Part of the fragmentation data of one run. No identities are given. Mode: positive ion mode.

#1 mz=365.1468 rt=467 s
177.0075 6
215.0297 6
333.2171 5
363.1905 5
365.1458 100

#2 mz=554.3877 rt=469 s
117.0940 1
551.3790 2
551.8828 2
552.3667 1
554.3884 100

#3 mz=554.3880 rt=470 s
117.0931 1
133.0872 1
175.1357 1
551.3786 2
551.8752 1
552.3825 1
554.3877 100

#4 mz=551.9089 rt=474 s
117.0937 7
175.1374 6
389.2633 4
447.3069 3
548.4291 4
549.3911 100
550.3939 36

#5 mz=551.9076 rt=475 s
447.3100 3
549.3237 6
549.3904 100
550.3945 35

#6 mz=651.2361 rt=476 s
337.1136 100
338.1166 21
339.1215 4
647.4904 4
648.4846 12
649.4532 8

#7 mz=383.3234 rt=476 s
383.2595 4
383.3237 100

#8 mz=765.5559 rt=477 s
133.0904 1
337.1169 1
449.3150 12
450.3214 4
451.3324 1
467.3294 1
762.0004 1
762.4754 1
762.5094 1
762.9823 1
763.4667 1
763.5450 2
765.5551 100

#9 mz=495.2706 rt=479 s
85.1020 5
89.0623 6
133.0891 8
261.1171 4
283.1860 4
307.1183 3
363.1803 8
383.1431 6
439.2068 21
440.2101 5
441.2286 10
449.3524 5
451.3177 3
477.3515 6
493.3415 100
495.2696 41

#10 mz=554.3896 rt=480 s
81.0734 2
115.0768 2
261.1519 2
337.1149 2
411.3714 2
550.4002 2
551.3950 28
551.9018 2
552.3155 2
552.3920 6
554.3875 100

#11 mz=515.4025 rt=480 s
101.0622 3
123.0845 2
363.1794 3
402.8602 2
457.3603 2
477.2852 2
477.3473 17
478.3486 6
479.3606 2
512.3581 3
513.3754 14
515.4016 100

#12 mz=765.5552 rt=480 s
227.2038 2
288.9309 1
337.1134 5
338.1173 1
449.3149 35
450.3180 13
467.3237 1
761.5566 2
762.4973 5
762.9656 2
763.4587 4
763.5138 7
765.5526 100

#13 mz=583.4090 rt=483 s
89.0618 2
117.0914 1
133.0897 2
175.1383 1
177.1180 2
233.1847 1
267.1644 2
283.2712 1
337.1128 1
371.2368 1
519.2786 1
557.3233 1
559.3403 1
562.3683 1
567.4617 1
580.3941 2
580.8965 1
581.3150 1
581.4037 1
583.4094 100

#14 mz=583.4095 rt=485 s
117.0931 1
175.1375 1
267.1630 1
580.4049 1
580.8954 1
581.4059 1
583.4088 100

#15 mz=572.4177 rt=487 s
81.0331 8
115.0783 11
117.0935 81
175.1382 39
233.1797 24
255.1674 15
261.1157 53
313.2061 25
331.2152 18
337.1133 100
365.1442 41
371.2488 21
389.2620 31
390.2621 9
447.3047 34
505.3469 27
561.3812 9
563.3844 23
564.3857 10
569.4106 42
569.8772 35
570.4036 16

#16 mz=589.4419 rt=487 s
233.0839 4
317.1798 6
337.1165 4
519.2693 12
558.0352 4
585.9132 4
586.0831 3
586.3895 7
586.4317 7
587.3464 9
587.4109 16
587.8995 5
589.4417 100

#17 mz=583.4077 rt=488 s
117.0929 1
175.1359 1
580.3834 1
580.8746 1
581.3720 1
583.4087 100

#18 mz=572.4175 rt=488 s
99.0817 16
117.0930 60
175.1369 45
233.1803 27
255.1617 12
261.1157 68
313.2086 23
331.2201 25
337.1141 100
338.1158 18
365.1444 36
371.2517 14
389.2622 42
429.2980 17
447.3065 29
505.3503 45
506.3565 12
563.3905 39
564.3878 16
569.4122 79
569.8856 25
570.4144 28

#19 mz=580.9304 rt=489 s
81.0331 22
117.0927 55
175.1361 51
180.9917 46
235.0025 51
263.0012 100
267.1637 29
313.2097 25
331.2161 19
337.1110 31
371.2483 18
389.2642 41
447.3014 31
505.3474 25
506.3553 24
563.3925 27
577.3814 24
577.8918 50
578.3900 31
579.3946 32

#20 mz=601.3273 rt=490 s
159.0213 1
177.0328 2
179.0720 12
215.0502 2
259.0399 12
315.1043 37
316.1081 6
365.1445 2
427.1975 1
443.1913 3
445.2083 2
471.1871 11
472.1881 2
499.2554 11
500.2589 3
501.2695 5
527.2519 15
528.2566 4
545.2618 17
546.2685 5
599.4297 1
601.3271 100

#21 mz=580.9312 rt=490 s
117.0934 3
145.0083 3
152.9975 7
162.9825 10
180.9937 41
199.0049 8
216.9944 9
219.0103 10
235.0047 35
237.0581 9
244.9897 20
263.0018 100
264.0044 6
291.0703 4
293.1219 4
319.0651 13
337.0793 4
375.1308 5
393.1414 6
449.2069 8

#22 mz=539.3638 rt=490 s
142.0278 3
337.1107 3
441.2263 4
497.2900 20
498.2971 7
516.3620 9
516.8704 5
517.3619 4
536.3407 21
536.4152 7
536.8023 3
536.8464 7
537.3558 11
537.3987 9
537.8434 3
539.3617 100

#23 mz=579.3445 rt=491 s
152.9977 7
162.9815 9
180.9939 50
181.9968 4
191.0129 4
199.0047 9
216.9937 7
219.0098 10
235.0056 36
237.0582 10
244.9895 18
263.0010 100
264.0052 11
281.0095 6
291.0699 5
319.0644 15
337.1097 4
375.1271 5
393.1392 5
449.2054 8
576.3986 5
577.4235 4

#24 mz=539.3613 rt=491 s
337.1159 4
397.3888 3
441.2233 3
497.2924 14
498.2906 3
516.3527 4
516.8535 4
536.3411 19
536.4084 3
536.8432 18
537.3488 17
537.8433 3
539.3638 100

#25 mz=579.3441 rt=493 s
152.9980 7
162.9832 6
180.9937 43
181.9977 3
199.0052 9
216.9942 8
219.0108 7
235.0056 37
237.0578 10
244.9895 19
263.0011 100
264.0039 10
281.0126 4
291.0693 4
293.1215 3
319.0654 13
337.0757 3
375.1306 5
393.1407 5
449.2044 6

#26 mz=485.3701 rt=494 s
482.2922 7
483.2891 3
483.3204 4
483.3793 4
485.3683 100

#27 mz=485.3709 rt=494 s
482.2955 5
482.3448 4
482.3792 4
483.3243 9
483.3761 10
485.3685 100

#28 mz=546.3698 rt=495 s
101.0618 6
233.0831 4
279.1257 3
307.1639 2
337.1120 36
338.1164 6
543.3948 6
543.8594 2
544.4023 3
546.3707 100

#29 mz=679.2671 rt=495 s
337.1134 57
338.1147 13
365.1444 100
366.1469 24
367.1494 6
536.5462 6
675.9010 4
677.4305 8
677.4904 5

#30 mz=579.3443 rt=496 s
152.9985 8
162.9818 12
180.9935 49
199.0053 8
216.9944 12
219.0102 13
235.0054 43
237.0572 8
244.9904 24
263.0005 100
264.0039 10
267.1633 5
275.0728 4
291.0699 4
319.0631 14
337.1118 4
375.1290 4
393.1396 5
449.2019 6
576.3994 10
576.9003 4
577.4197 9

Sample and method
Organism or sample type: Homo sapiens
Mass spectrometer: impact
Material: Stool
Method: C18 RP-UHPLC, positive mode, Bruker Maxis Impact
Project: SEED - Disease-associated microbial species, for disease diagnosis and preventionof Type I diabetes
Keywords: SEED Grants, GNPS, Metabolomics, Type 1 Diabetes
